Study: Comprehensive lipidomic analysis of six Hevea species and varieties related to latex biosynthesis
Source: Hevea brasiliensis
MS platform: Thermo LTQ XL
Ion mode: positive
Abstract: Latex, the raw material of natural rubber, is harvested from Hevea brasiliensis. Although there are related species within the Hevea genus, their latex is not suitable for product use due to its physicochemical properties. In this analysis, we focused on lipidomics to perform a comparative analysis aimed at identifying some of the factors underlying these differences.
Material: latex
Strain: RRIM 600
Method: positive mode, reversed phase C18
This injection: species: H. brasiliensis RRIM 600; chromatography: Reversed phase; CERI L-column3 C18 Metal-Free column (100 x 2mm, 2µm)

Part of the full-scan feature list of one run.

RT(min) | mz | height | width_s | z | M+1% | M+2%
19.72 | 680.5 | 2.2e5 | 19 | 1 | 44 | 11
19.72 | 1342.9 | 1.9e5 | 15 | 1 | 98 | -
19.72 | 1371.0 | 9.9e4 | 11 | - | - | -
19.72 | 639.5 | 5.8e4 | 19 | 1 | 47 | -
19.72 | 1373.0 | 5.5e4 | 15 | - | - | -
19.72 | 337.3 | 4.7e4 | 19 | 1 | 22 | -
19.72 | 694.5 | 3.2e4 | 15 | 1 | 33 | -
19.72 | 655.5 | 2.2e4 | 19 | 1 | 33 | -
19.72 | 634.5 | 1.4e4 | 19 | - | - | -
19.72 | 1129.9 | 1.4e4 | 23 | - | - | -
19.72 | 613.5 | 1.4e4 | 30 | - | - | -
19.72 | 708.5 | 1.2e4 | 15 | - | - | -
19.72 | 662.6 | 1.1e4 | 23 | - | - | -
19.72 | 617.5 | 1.0e4 | 23 | - | - | -
19.72 | 1106.6 | 8.3e3 | 23 | - | - | -
19.78 | 708.5 | 1.6e6 | 15 | 1 | 51 | 14
19.78 | 607.4 | 3.0e5 | 19 | 1 | 42 | 10
19.78 | 701.4 | 1.0e5 | 19 | 1 | 43 | -
19.78 | 551.3 | 5.0e4 | 15 | 1 | 39 | -
19.78 | 663.5 | 4.6e4 | 15 | - | - | -
19.78 | 663.5 | 3.3e4 | 15 | - | - | -
19.78 | 663.5 | 3.2e4 | 15 | - | - | -
19.78 | 663.4 | 2.3e4 | 15 | - | - | -
19.78 | 1325.9 | 2.3e4 | 15 | - | - | -
19.78 | 599.5 | 2.3e4 | 15 | 1 | 37 | -
19.78 | 663.6 | 2.2e4 | 11 | - | - | -
19.78 | 663.6 | 1.9e4 | 11 | - | - | -
19.78 | 723.5 | 1.9e4 | 15 | - | - | -
19.78 | 736.5 | 1.8e4 | 15 | 1 | 59 | -
19.78 | 663.4 | 1.8e4 | 15 | - | - | -
19.78 | 663.3 | 1.5e4 | 15 | - | - | -
19.78 | 663.2 | 8.2e3 | 15 | - | - | -
19.85 | 663.5 | 2.5e6 | 12 | 1 | 45 | 20
19.85 | 605.5 | 2.3e4 | 42 | 1 | 47 | -
19.85 | 720.6 | 1.3e4 | 20 | - | - | -
19.91 | 725.5 | 1.6e4 | 31 | - | - | -
19.91 | 838.6 | 6.9e3 | 16 | - | - | -
19.91 | 748.6 | 6.2e3 | 21 | - | - | -
20.12 | 669.5 | 6.6e3 | 23 | - | - | -
20.19 | 647.5 | 7.7e3 | 19 | - | - | -
